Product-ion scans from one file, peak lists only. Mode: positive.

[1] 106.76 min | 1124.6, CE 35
932.7 57
933.7 35
959.0 80
959.7 48
977.9 82
980.2 32
1009.0 49
1045.9 54
1053.9 39
1061.3 59
1104.2 40
1107.3 72
1110.5 49
1111.3 100

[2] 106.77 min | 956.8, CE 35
518.4 4
780.4 4
878.7 3
879.4 4
910.6 3
911.7 6
938.4 39
939.0 100
940.1 31
941.2 35
942.0 16
942.8 6
943.9 10
944.7 3

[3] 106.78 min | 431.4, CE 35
208.8 12
211.0 13
311.1 13
318.9 36
320.9 100
343.2 28
357.2 11
360.4 75
367.0 12
390.1 13
408.0 18
413.2 57
414.3 14
431.0 11

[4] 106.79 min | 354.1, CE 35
148.8 25
282.1 35
283.2 36
295.3 26
298.1 28
310.2 60
312.7 68
319.6 27
331.0 80
335.3 71
336.3 100
337.1 59
344.6 43
354.0 68

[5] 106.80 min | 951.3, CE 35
676.4 3
684.7 4
710.9 2
829.3 4
862.3 2
881.3 4
931.7 3
933.5 100
934.8 4
935.6 3
936.8 8
938.1 4
938.8 3
942.8 2

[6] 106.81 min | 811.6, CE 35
580.9 2
734.2 3
739.3 3
741.2 2
743.0 2
770.0 5
791.4 5
793.6 6
794.2 24
795.5 9
796.5 100
797.5 7
798.3 5
800.2 3

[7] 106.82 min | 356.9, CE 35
219.0 18
220.1 31
269.1 26
284.9 27
285.9 66
287.1 90
296.2 73
300.0 22
316.1 18
328.1 23
338.1 100
339.3 36
340.1 17
356.7 36

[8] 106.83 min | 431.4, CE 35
319.0 36
320.8 100
343.1 41
359.3 23
360.1 39
360.8 53
362.0 13
370.9 13
387.0 16
388.1 12
407.7 19
413.2 76
414.0 29
421.9 12

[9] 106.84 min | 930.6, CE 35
640.2 11
661.6 11
741.6 11
758.6 42
759.6 13
770.6 15
794.9 14
849.8 16
854.5 38
858.7 100
911.6 22
915.0 15
915.6 30
918.5 23

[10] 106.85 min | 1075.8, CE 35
545.4 51
739.9 19
786.8 37
950.8 30
951.9 69
990.3 27
991.0 22
996.9 100
1006.0 22
1012.7 64
1034.7 21
1049.1 67
1057.3 36
1060.2 67

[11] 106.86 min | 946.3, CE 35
714.9 9
740.5 5
758.5 4
780.5 13
836.6 4
878.7 5
926.2 17
927.0 9
928.4 92
929.8 24
931.0 100
932.9 24
933.8 6
934.7 4

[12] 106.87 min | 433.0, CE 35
284.2 30
320.8 49
322.9 60
344.1 21
362.0 41
372.1 37
373.0 21
376.0 22
389.9 26
393.8 25
414.3 100
415.4 62
423.8 65
433.2 52

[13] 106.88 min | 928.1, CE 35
649.8 59
726.8 61
779.2 53
780.3 40
803.8 71
812.6 66
813.3 73
816.0 44
861.2 72
876.5 61
883.4 100
909.8 48
912.6 47
917.1 40

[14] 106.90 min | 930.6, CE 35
704.1 22
741.6 20
758.6 78
759.6 25
770.1 41
845.5 24
854.3 100
858.8 100
861.7 22
911.4 56
912.8 32
914.0 20
915.8 35
918.4 94

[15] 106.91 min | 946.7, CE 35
714.6 3
780.0 4
836.9 4
861.3 4
882.8 4
926.4 13
927.3 4
928.7 100
929.9 13
930.6 19
931.3 27
932.1 10
933.0 19
934.0 7

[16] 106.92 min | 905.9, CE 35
440.1 15
482.4 17
561.0 12
646.5 12
778.3 12
841.5 15
863.1 12
885.7 13
887.4 33
888.0 100
888.7 59
889.5 21
891.3 24
894.5 12

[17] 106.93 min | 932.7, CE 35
698.5 14
758.6 43
780.3 16
803.6 14
860.3 13
863.9 25
867.6 25
870.2 33
914.3 31
915.1 100
915.7 33
916.8 14
917.6 50
920.4 35

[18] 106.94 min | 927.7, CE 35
613.0 47
748.4 27
772.1 28
812.8 100
813.7 46
845.3 55
846.4 45
848.8 41
858.0 28
858.8 55
902.6 27
909.6 83
911.0 54
912.4 32

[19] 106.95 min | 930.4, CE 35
449.1 33
741.6 25
758.7 94
759.6 25
770.2 89
779.3 24
788.5 28
847.3 48
854.3 86
858.5 100
911.0 54
913.6 61
915.6 55
918.3 72

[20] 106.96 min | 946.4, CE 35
702.9 6
780.2 8
797.9 5
867.2 6
878.7 9
904.3 6
926.5 30
928.4 64
929.5 27
930.9 100
931.7 28
932.8 49
933.5 8
934.6 9

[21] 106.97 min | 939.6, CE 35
714.9 9
718.5 7
758.7 8
858.9 7
872.8 11
873.8 9
919.6 30
921.1 62
921.8 100
923.1 89
924.4 80
925.4 16
926.1 51
926.9 10

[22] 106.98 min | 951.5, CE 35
603.9 2
758.6 3
828.4 3
837.3 3
881.6 3
882.6 3
906.5 3
933.1 47
933.7 100
934.9 3
935.8 8
938.1 3
940.9 2
951.2 4

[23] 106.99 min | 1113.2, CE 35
646.6 69
758.6 87
779.6 69
837.4 76
932.7 73
953.6 93
958.6 69
959.4 88
960.2 61
991.7 65
999.8 100
1093.1 100
1095.7 79
1097.0 69

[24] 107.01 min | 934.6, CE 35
714.8 7
758.5 6
780.4 13
813.4 8
861.9 10
870.3 6
914.0 6
914.7 7
916.6 100
917.7 14
919.6 48
920.6 12
921.2 10
922.5 8

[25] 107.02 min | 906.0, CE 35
482.5 4
542.2 3
560.7 3
681.1 3
710.9 3
715.2 3
767.4 2
790.7 3
845.4 6
885.5 12
888.2 100
889.2 15
890.5 3
891.8 8

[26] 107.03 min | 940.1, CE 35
714.8 7
758.7 17
788.2 16
868.7 7
872.5 7
920.0 45
921.4 56
922.1 100
923.4 32
924.3 75
925.0 36
925.9 41
926.7 26
927.5 14

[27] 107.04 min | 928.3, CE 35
523.2 27
618.7 33
666.0 26
740.5 25
759.7 29
762.7 26
763.4 35
813.3 63
837.3 34
860.4 43
862.4 34
910.2 83
912.7 81
913.9 100

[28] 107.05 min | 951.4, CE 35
630.8 3
758.5 3
759.5 4
780.3 6
804.3 3
836.8 8
925.9 4
933.4 100
934.4 5
935.8 6
936.7 10
937.3 11
938.0 16
942.2 4

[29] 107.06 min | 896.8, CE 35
368.6 13
779.4 16
784.9 22
803.9 15
806.8 17
831.6 18
832.7 13
855.9 12
876.1 34
878.8 100
879.5 39
880.4 24
881.2 22
882.1 27

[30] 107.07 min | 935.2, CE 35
758.6 24
773.4 8
780.8 26
846.6 12
858.7 17
869.8 8
873.3 10
890.6 12
915.3 20
917.1 100
918.1 15
919.6 12
921.2 17
922.0 10

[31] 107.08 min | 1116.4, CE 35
779.4 6
845.8 6
932.7 7
943.6 11
959.0 8
959.9 12
964.8 22
1043.9 14
1053.1 8
1054.3 15
1096.8 8
1098.9 13
1100.2 40
1103.8 100

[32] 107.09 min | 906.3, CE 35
547.2 6
560.8 9
591.0 4
787.2 5
833.5 5
841.4 9
843.7 5
885.6 8
887.4 8
888.4 100
889.1 15
890.3 36
891.4 11
892.8 6

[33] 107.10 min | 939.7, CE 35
746.7 9
788.3 17
793.8 9
867.5 9
870.4 12
872.1 9
919.4 33
920.2 20
921.1 37
921.7 71
922.6 38
923.9 100
925.0 18
928.9 12

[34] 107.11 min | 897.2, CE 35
560.9 7
711.3 9
741.8 8
784.9 6
818.4 6
821.3 9
832.3 12
867.4 7
876.6 7
877.7 18
879.2 100
880.3 8
881.1 6
882.1 5

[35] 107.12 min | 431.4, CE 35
319.0 54
320.9 100
341.0 22
342.3 12
343.1 52
358.5 20
360.1 38
360.8 61
371.1 24
387.2 21
390.1 15
408.0 19
413.1 71
414.2 15

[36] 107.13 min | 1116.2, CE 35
664.6 8
845.0 11
932.5 8
943.5 11
958.9 18
964.7 28
1043.7 20
1045.7 7
1054.3 17
1096.6 12
1098.9 8
1100.0 54
1103.1 22
1103.7 100

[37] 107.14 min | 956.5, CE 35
588.8 18
707.0 19
743.8 26
756.1 21
783.7 18
834.1 23
841.5 24
890.6 24
891.9 22
936.3 39
938.5 59
941.0 100
942.0 59
943.1 24

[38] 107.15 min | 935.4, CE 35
758.7 17
783.7 9
796.5 26
801.1 11
854.2 14
858.1 13
858.8 14
870.4 15
915.4 10
917.1 100
918.1 12
919.2 27
921.4 26
922.9 44

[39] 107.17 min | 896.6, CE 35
579.3 53
586.8 50
593.8 44
624.4 41
735.0 53
751.1 57
759.0 83
783.7 68
806.1 56
852.1 100
878.9 38
879.7 39
883.9 84
884.8 76

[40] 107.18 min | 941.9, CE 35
659.5 6
778.6 8
807.3 5
811.6 5
826.7 6
855.5 5
869.3 5
877.2 9
897.5 9
924.2 100
925.3 10
926.2 9
927.7 9
932.4 5

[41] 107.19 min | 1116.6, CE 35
844.9 12
943.5 21
959.6 24
964.6 26
965.3 29
1044.0 28
1045.6 12
1053.1 15
1054.2 29
1096.9 14
1099.2 18
1100.3 78
1103.4 74
1104.1 100

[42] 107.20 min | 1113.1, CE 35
837.0 47
878.7 35
932.6 46
951.2 33
952.0 51
953.0 32
953.9 64
959.0 98
959.6 100
999.0 43
1045.7 45
1046.6 62
1049.9 56
1096.9 41

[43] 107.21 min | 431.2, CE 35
208.9 17
213.1 10
303.2 9
318.9 40
320.8 100
341.2 11
343.2 35
356.7 10
360.1 43
360.9 55
390.2 10
407.8 31
412.3 11
413.2 64

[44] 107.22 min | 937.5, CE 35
758.6 18
780.3 20
845.6 12
867.3 12
868.3 17
872.8 14
917.2 23
919.0 41
919.7 100
920.9 17
921.8 52
922.8 13
923.8 44
925.2 15

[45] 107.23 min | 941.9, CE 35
755.9 5
788.2 6
796.9 8
830.7 7
873.8 7
877.8 16
923.1 8
924.1 100
925.0 7
925.8 11
926.8 9
927.9 22
928.7 10
932.4 7

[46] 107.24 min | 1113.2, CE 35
758.5 45
837.0 57
837.9 34
932.5 58
933.6 34
951.1 31
952.1 40
953.1 36
954.2 37
959.0 100
959.8 82
1045.8 48
1046.7 60
1050.1 61

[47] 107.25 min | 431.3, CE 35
208.7 12
210.8 10
288.0 12
318.8 45
321.0 100
341.1 12
343.0 44
358.4 23
359.1 17
360.1 44
360.9 44
386.2 12
390.1 21
413.2 95

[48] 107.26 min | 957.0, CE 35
827.4 20
843.7 32
846.5 18
883.5 23
890.7 15
894.3 27
895.2 19
938.5 98
939.3 52
939.9 59
941.3 100
942.1 83
943.0 15
944.2 51

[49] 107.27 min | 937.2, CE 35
658.1 12
659.0 14
780.1 21
781.2 12
847.8 12
917.1 34
918.4 42
919.3 64
920.6 29
921.7 100
922.6 58
923.5 55
924.2 12
925.7 38

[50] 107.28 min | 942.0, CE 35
780.9 5
794.5 4
852.3 6
864.1 5
864.8 5
867.7 4
869.9 6
873.2 10
877.8 5
897.0 8
922.5 8
923.8 20
924.5 100
928.1 8

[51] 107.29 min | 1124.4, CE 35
932.6 60
952.0 48
953.2 47
959.4 100
973.1 48
977.9 87
978.8 62
979.9 59
981.0 54
1045.7 45
1061.1 93
1104.0 90
1107.7 45
1110.8 64

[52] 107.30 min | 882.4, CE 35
861.9 11
864.7 100
866.4 3
867.3 1

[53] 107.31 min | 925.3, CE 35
677.3 38
715.4 57
758.6 64
759.5 39
770.7 40
780.6 100
807.3 51
812.8 44
833.9 38
845.8 59
847.5 56
907.8 67
912.6 74
913.3 58

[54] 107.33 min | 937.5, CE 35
758.6 11
780.8 16
863.7 7
868.4 7
869.1 11
873.1 8
917.3 15
918.7 10
919.9 100
921.1 44
922.2 25
923.5 24
924.4 9
925.6 15

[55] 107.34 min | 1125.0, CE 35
837.0 38
865.5 35
932.7 43
951.5 38
953.7 38
959.2 97
977.9 58
978.7 60
980.0 41
1045.8 44
1061.1 43
1103.9 100
1107.9 45
1111.2 57

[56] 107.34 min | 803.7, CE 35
561.0 17
710.9 11
714.9 8
740.6 8
758.6 9
783.8 20
784.9 15
786.1 57
787.4 44
788.5 100
789.2 12
790.0 39
790.8 23
792.1 11

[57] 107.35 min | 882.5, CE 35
861.8 10
864.8 100
866.9 2

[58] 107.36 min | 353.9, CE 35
279.2 58
281.4 26
282.2 40
283.2 72
313.0 46
318.5 30
331.1 37
335.2 100
336.2 80
337.1 27
339.0 24
344.1 38
345.5 27
353.6 95

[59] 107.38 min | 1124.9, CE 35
932.8 54
951.5 33
952.7 32
953.6 36
959.5 72
978.5 100
979.8 31
1045.7 43
1061.1 72
1104.1 74
1106.7 46
1108.2 46
1110.4 30
1111.4 38

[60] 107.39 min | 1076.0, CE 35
905.9 5
951.9 7
958.5 8
964.7 7
966.8 5
985.4 25
991.4 6
997.0 17
998.7 9
999.8 8
1002.1 100
1003.0 5
1005.7 29
1063.6 5
